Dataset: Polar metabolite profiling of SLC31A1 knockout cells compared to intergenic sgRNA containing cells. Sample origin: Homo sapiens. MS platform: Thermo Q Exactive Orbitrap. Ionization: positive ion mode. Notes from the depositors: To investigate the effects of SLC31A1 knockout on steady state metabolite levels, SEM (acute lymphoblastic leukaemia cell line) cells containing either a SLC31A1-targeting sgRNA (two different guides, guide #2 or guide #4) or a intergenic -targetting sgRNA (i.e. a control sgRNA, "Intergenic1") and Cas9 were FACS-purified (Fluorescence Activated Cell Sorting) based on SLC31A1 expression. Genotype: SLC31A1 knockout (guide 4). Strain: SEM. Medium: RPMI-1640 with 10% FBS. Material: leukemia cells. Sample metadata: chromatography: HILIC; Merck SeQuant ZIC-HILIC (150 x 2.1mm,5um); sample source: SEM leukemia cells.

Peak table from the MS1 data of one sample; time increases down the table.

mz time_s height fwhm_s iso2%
242.211 111 2.6e5 8 -
149.109 112 2.1e6 7 -
211.169 112 1.3e6 21 -
303.231 112 1.1e6 18 -
117.091 112 1.0e6 9 -
191.164 112 8.9e5 10 -
261.167 112 8.0e5 17 -
256.227 112 5.5e5 18 -
209.060 112 5.1e5 11 -
309.227 112 5.1e5 11 -
293.211 112 4.8e5 20 -
133.101 112 4.2e5 20 -
551.975 112 4.1e5 11 -
315.271 112 4.0e5 8 -
283.190 112 3.8e5 11 -
123.117 112 3.0e5 23 -
125.096 112 2.6e5 30 -
175.148 113 1.0e6 21 -
353.078 113 6.6e5 21 -
192.138 113 6.5e5 11 -
276.159 113 5.7e5 15 -
167.107 113 5.1e5 15 -
251.200 113 4.8e5 14 -
241.170 113 4.7e5 16 -
181.122 113 4.4e5 10 -
359.148 113 4.2e5 33 -
335.221 113 4.0e5 13 -
280.091 113 3.8e5 7 -
219.101 113 3.7e5 24 -
424.026 113 3.4e5 10 -
244.206 113 2.9e5 12 -
131.107 113 2.8e5 38 -
149.107 114 1.7e6 8 -
193.159 114 1.4e6 22 -
317.211 114 1.1e6 17 -
258.148 114 5.8e5 11 -
219.174 114 5.6e5 17 -
278.094 114 5.3e5 10 -
109.101 114 5.2e5 21 -
269.211 114 5.0e5 9 -
173.081 114 3.8e5 5 -
78.174 114 3.6e5 15 -
113.060 114 3.5e5 5 -
191.143 114 3.0e5 22 -
261.184 114 2.4e5 13 -
251.185 115 1.4e6 9 -
301.216 115 1.0e6 20 -
217.107 115 1.0e6 9 -
214.180 115 7.7e5 24 -
123.080 115 5.3e5 22 -
207.159 115 3.8e5 5 -
147.117 115 3.6e5 16 -
195.138 115 3.5e5 18 -
123.044 115 3.5e5 8 -
217.159 115 3.0e5 16 -
207.138 115 3.0e5 16 -
139.112 115 2.6e5 16 -
237.185 115 2.5e5 16 -
378.987 116 1.8e6 12 13
496.339 116 8.5e5 23 -
501.114 116 6.5e5 17 -
220.133 116 5.5e5 10 -
254.211 116 5.4e5 12 -
255.159 116 4.5e5 9 -
246.068 116 4.3e5 7 -
520.332 116 3.9e5 9 -
702.562 116 3.0e5 5 -
302.211 116 2.5e5 6 -
129.066 116 2.5e5 16 -
371.326 116 2.4e5 7 -
270.206 116 2.2e5 7 -
163.133 118 1.1e6 7 -
356.013 118 9.8e5 12 -
392.170 118 6.4e5 12 -
487.099 118 4.5e5 13 -
121.101 118 4.4e5 17 -
272.222 118 4.4e5 10 -
333.205 118 4.0e5 15 -
283.165 118 3.9e5 12 -
196.060 118 3.5e5 6 -
202.118 118 3.3e5 5 -
321.019 118 2.8e5 9 -
225.148 118 2.8e5 14 -
331.153 118 2.7e5 7 -
153.091 118 2.6e5 18 -
352.248 118 2.3e5 6 -
169.122 118 2.3e5 20 -
299.200 119 9.4e5 18 -
114.037 119 9.0e5 8 -
352.132 119 5.1e5 7 -
228.123 119 4.8e5 10 -
117.055 119 4.4e5 7 -
91.054 119 3.8e5 14 -
181.170 119 3.7e5 13 -
286.201 119 3.5e5 10 -
413.189 119 2.8e5 12 -
137.096 119 2.7e5 21 -
189.069 119 2.5e5 7 -
327.141 119 2.4e5 5 -
817.647 119 2.3e5 12 -
